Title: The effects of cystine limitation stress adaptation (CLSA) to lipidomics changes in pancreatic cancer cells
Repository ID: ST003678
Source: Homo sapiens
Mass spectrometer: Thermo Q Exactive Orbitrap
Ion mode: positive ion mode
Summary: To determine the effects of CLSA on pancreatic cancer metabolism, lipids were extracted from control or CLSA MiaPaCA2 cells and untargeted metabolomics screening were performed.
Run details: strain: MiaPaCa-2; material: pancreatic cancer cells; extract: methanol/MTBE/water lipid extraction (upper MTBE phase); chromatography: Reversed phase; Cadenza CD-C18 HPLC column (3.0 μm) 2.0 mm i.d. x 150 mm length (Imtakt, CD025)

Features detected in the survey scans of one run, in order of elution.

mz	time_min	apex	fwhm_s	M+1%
272.1494	17.14	6.9e5	33	-
316.2121	17.14	6.4e5	31	-
183.1858	17.14	6.3e5	23	-
181.1225	17.14	6.3e5	36	-
159.1938	17.14	5.7e5	27	-
364.1966	17.14	5.7e5	61	-
352.1967	17.14	5.2e5	20	-
168.1383	17.14	3.5e5	37	-
362.2538	17.19	2.2e6	40	-
814.5390	17.19	1.7e6	14	-
708.5541	17.19	9.4e5	11	-
360.2017	17.19	8.7e5	40	-
419.2836	17.19	6.8e5	14	-
330.2639	17.19	6.8e5	33	-
327.0083	17.19	6.8e5	29	-
464.3739	17.19	6.4e5	24	-
422.2753	17.19	6.0e5	23	-
802.5360	17.24	2.8e6	11	-
374.2539	17.24	1.7e6	21	-
446.3116	17.24	1.6e6	29	-
302.2328	17.24	9.3e5	17	-
416.2646	17.24	3.7e5	26	-
738.5437	17.27	5.8e6	14	48
367.3360	17.27	3.1e6	11	-
462.3064	17.27	2.4e6	43	34
804.5511	17.27	2.4e6	13	44
420.2595	17.27	1.8e6	45	-
392.2645	17.27	1.6e6	17	-
448.2910	17.27	1.5e6	26	-
746.5125	17.27	1.3e6	14	-
350.2539	17.27	1.1e6	17	-
734.5708	17.27	9.9e5	17	-
358.2590	17.27	9.1e5	40	-
274.2014	17.27	8.1e5	17	-
494.2967	17.27	7.7e5	24	-
444.2961	17.27	4.8e5	21	-
322.2226	17.27	4.1e5	33	-
356.2433	17.27	3.9e5	20	-
308.2068	17.27	3.8e5	20	-
844.5850	17.27	3.7e5	14	-
490.3379	17.27	3.6e5	31	-
677.5596	17.32	5.7e6	11	40
260.1494	17.32	1.2e6	40	-
492.3174	17.32	9.6e5	29	-
478.3016	17.32	9.0e5	31	-
460.3273	17.32	4.7e5	20	-
490.3014	17.32	4.3e5	11	-
402.2486	17.32	3.7e5	25	-
244.2273	17.32	3.3e5	21	-
764.5592	17.38	3.8e6	11	-
790.5382	17.38	3.3e6	14	-
776.5233	17.38	2.1e6	11	-
791.5777	17.38	1.1e6	16	-
274.1650	17.38	9.1e5	28	-
436.2909	17.38	8.0e5	48	-
302.1964	17.38	7.3e5	42	-
156.1748	17.38	4.3e5	22	-
394.2441	17.38	4.0e5	20	-
725.3969	17.42	3.4e6	10	-
662.5124	17.42	2.2e6	11	-
885.5498	17.42	2.1e6	15	71
688.5262	17.42	2.0e6	13	-
278.1599	17.42	1.7e6	60	-
697.3662	17.42	1.6e6	10	-
392.2281	17.42	1.6e6	29	-
907.5313	17.42	1.4e6	8	-
432.2594	17.42	7.3e5	11	-
817.5932	17.42	7.2e5	15	-
450.2703	17.42	7.0e5	34	-
374.2172	17.42	4.1e5	17	-
218.1388	17.42	4.0e5	41	-
928.5912	17.47	4.4e6	20	54
494.5661	17.47	3.5e6	7	-
986.6690	17.47	1.5e6	15	-
452.2493	17.47	1.4e6	14	-
625.5193	17.47	1.3e6	13	-
350.1813	17.47	4.8e5	38	-
292.1755	17.50	8.4e5	26	-
404.2282	17.50	3.6e5	50	-
594.4860	17.54	1.4e6	8	-
547.4001	17.54	5.7e5	12	-
428.3082	17.58	4.6e6	9	-
736.5850	17.58	3.3e6	9	-
246.1337	17.58	5.4e5	38	-
184.0729	17.58	4.9e5	18	-
836.5435	17.60	4.7e6	15	50
785.5155	17.60	1.2e6	10	-
760.5124	17.66	4.9e6	15	41
722.5127	17.66	2.5e6	14	-
209.2014	17.66	1.0e6	17	-
277.1798	17.66	8.2e5	40	-
364.2566	17.66	4.5e5	34	-
791.5427	17.71	1.9e6	13	-
703.5742	17.71	1.0e6	11	-
714.5435	17.75	2.3e6	24	-
715.5752	17.75	2.2e6	6	-
855.5700	17.75	1.6e6	11	-
752.5585	17.79	3.7e6	14	-
696.4967	17.79	1.8e6	8	-
836.5969	17.79	1.6e6	11	-
